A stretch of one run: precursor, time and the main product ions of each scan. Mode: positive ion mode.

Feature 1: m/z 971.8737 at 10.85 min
59.0634	0.06
573.4827	0.02
575.4993	0.03
599.4990	0.02
601.5141	0.15
603.5327	0.03
629.5458	0.10
631.5634	0.02
655.5610	0.03
657.5778	0.17
659.5933	0.22
683.5925	0.04
685.6115	0.03
871.7698	0.01
939.8313	0.04
956.8531	0.14
971.8698	1.00

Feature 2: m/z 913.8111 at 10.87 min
313.2532	0.01
563.5369	0.02
564.5403	0.03
565.5530	0.08
566.5562	0.14
591.5643	0.01
592.5711	0.01
601.5195	0.01
603.5334	0.01
611.5376	0.02
612.5386	0.05
614.5588	0.01
619.5645	0.04
626.5201	0.01
629.5471	0.03
630.5511	0.01
631.5638	0.01
633.5778	0.09
639.5685	0.02
640.5754	0.03
653.5490	0.01
654.5516	0.03
657.5773	0.16
895.8055	0.02
896.8116	0.14
913.8151	1.00

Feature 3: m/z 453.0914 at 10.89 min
217.0178	0.33
259.0635	1.00
453.0952	0.15

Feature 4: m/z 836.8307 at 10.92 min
537.5215	0.52
551.5020	0.08
563.5376	1.00
565.5522	0.05
577.5173	0.12
810.5961	0.26
819.7748	0.15

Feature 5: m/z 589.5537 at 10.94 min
195.0355	0.05
310.9988	0.02
329.0075	0.03
369.3520	0.09
371.0535	0.14
395.0747	0.03
565.5520	0.38
589.5532	1.00

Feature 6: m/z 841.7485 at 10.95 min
369.3515	0.04
371.0549	0.05
565.5502	0.21
589.5513	1.00
841.7584	0.48

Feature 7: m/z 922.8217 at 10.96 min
59.0640	0.04
551.4993	0.04
579.5316	1.00
607.5632	0.53
880.8268	0.08

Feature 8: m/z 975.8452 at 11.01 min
59.0639	0.02
599.4993	0.07
671.5946	0.01
673.6099	0.13
947.8705	0.04
953.8508	0.04
970.7637	0.02
970.8743	0.34
975.8467	1.00

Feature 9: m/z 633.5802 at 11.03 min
605.5472	0.12
607.5600	0.81
633.5768	1.00

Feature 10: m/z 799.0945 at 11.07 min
217.0167	0.54
411.0439	1.00
587.0516	0.08
605.0707	0.38
659.5917	0.22
685.6082	0.99
799.0995	0.19

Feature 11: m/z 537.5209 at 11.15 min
57.0387	0.01
57.0738	0.03
71.0864	0.01
85.0966	0.01
149.0433	0.01
195.0346	0.01
238.9975	0.11
259.0633	0.01
265.2715	0.01
299.3091	0.01
300.0587	0.01
417.0646	0.01
433.0245	0.02
433.0369	0.01
477.2002	0.02
491.5092	0.01
537.5223	1.00

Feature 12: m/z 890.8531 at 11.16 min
371.0526	0.09
563.5379	0.10
565.5518	0.64
575.5036	0.04
589.5523	0.23
591.5668	0.66
593.5836	0.42
603.5330	0.15
605.5439	0.07
617.5830	0.32
873.8210	0.13
890.8437	1.00

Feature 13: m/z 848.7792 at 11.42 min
549.4851	0.11
551.5005	0.36
575.4991	1.00
577.5151	0.09
603.5328	0.04

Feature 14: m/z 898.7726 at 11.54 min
577.5195	0.03
599.4999	0.19
601.5156	0.31
603.5321	0.02
625.5170	0.01
881.7562	0.10
898.7821	1.00

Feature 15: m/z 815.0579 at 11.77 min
427.0101	0.25
445.0207	0.39
603.0270	1.00
621.0366	0.97
797.0539	0.71
815.0673	0.52

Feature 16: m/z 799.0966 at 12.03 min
217.0173	0.55
411.0454	1.00
587.0549	0.09
605.0721	0.35
799.1004	0.17

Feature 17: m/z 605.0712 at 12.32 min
217.0173	1.00
411.0441	0.96
587.0504	0.05
605.0684	0.12

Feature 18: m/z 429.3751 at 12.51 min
149.0961	0.02
163.1109	0.04
165.0905	0.20
177.0902	0.02
191.1063	0.03
193.0566	0.02
195.0351	0.16
205.1223	0.04
219.1372	0.02
235.0672	0.03
268.9480	0.02
310.9961	0.02
329.0074	0.05
371.0537	0.31
401.3408	0.02
411.3605	0.02
429.3710	1.00

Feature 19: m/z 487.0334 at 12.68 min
146.8730	0.08
232.9819	0.07
250.9927	0.11
269.0036	0.16
324.9077	0.06
342.9161	0.15
360.9274	0.11
427.0099	0.47
445.0202	1.00
487.0301	0.30

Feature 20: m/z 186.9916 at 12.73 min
104.9927	1.00
127.9559	0.12
145.0960	0.24
145.9656	0.11
169.9660	0.40
186.9942	0.53

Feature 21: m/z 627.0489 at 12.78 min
217.0174	0.13
238.9996	1.00
393.0351	0.30
433.0271	0.63
609.0441	0.34
627.0528	0.18

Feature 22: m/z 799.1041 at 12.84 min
217.0172	0.56
411.0450	1.00
587.0539	0.08
605.0722	0.34
799.0999	0.15

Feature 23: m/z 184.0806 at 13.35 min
58.0690	0.04
59.0630	0.10
82.9995	0.44
84.0822	0.15
101.0090	1.00
101.0338	0.05
101.0679	0.04
101.1083	0.20
101.9510	0.10
111.0051	0.48
111.0156	0.07
119.0207	0.30
124.0244	0.43
139.0115	0.05
142.0354	0.28
142.0874	0.05
142.1329	0.06
142.9477	0.06
142.9766	0.07
143.0172	0.14
143.0545	0.46
160.9871	0.05
161.0291	0.06
161.0647	0.56
179.0657	0.07
184.0790	0.30

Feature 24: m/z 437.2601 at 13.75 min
59.0637	0.48
174.9406	0.05
195.0356	0.07
210.1824	0.03
214.9542	0.05
216.9471	0.06
234.9581	0.09
236.9596	0.04
248.9096	0.11
256.9642	0.24
274.8889	0.09
274.9751	0.38
290.9161	0.17
292.9040	0.04
292.9847	0.13
308.9239	0.10
313.1996	0.03
316.9904	0.03
332.9242	0.34
334.9040	0.09
334.9247	0.06
336.1926	0.05
350.9356	0.05
350.9525	0.03
350.9761	0.10
353.9131	0.03
354.2029	0.05
376.9396	0.21
377.0230	0.04
393.0160	0.06
394.9199	0.07
394.9409	0.04
394.9626	0.09
395.9633	0.02
411.0253	0.05
437.2587	1.00

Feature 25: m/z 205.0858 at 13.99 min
59.0645	0.10
103.0070	0.19
145.0154	1.00
149.0219	0.74
162.1246	0.16
163.0227	0.37
163.0615	0.57
163.0834	0.61
163.9701	0.37
164.0006	0.08
169.9618	0.33
187.9775	0.18
188.0984	0.26

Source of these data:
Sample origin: Rattus norvegicus
Preparation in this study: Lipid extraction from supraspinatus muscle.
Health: rotator cuff tear
Setting: left shoulder
Material: supraspinatus muscle
Time: 10 days after surgery
Data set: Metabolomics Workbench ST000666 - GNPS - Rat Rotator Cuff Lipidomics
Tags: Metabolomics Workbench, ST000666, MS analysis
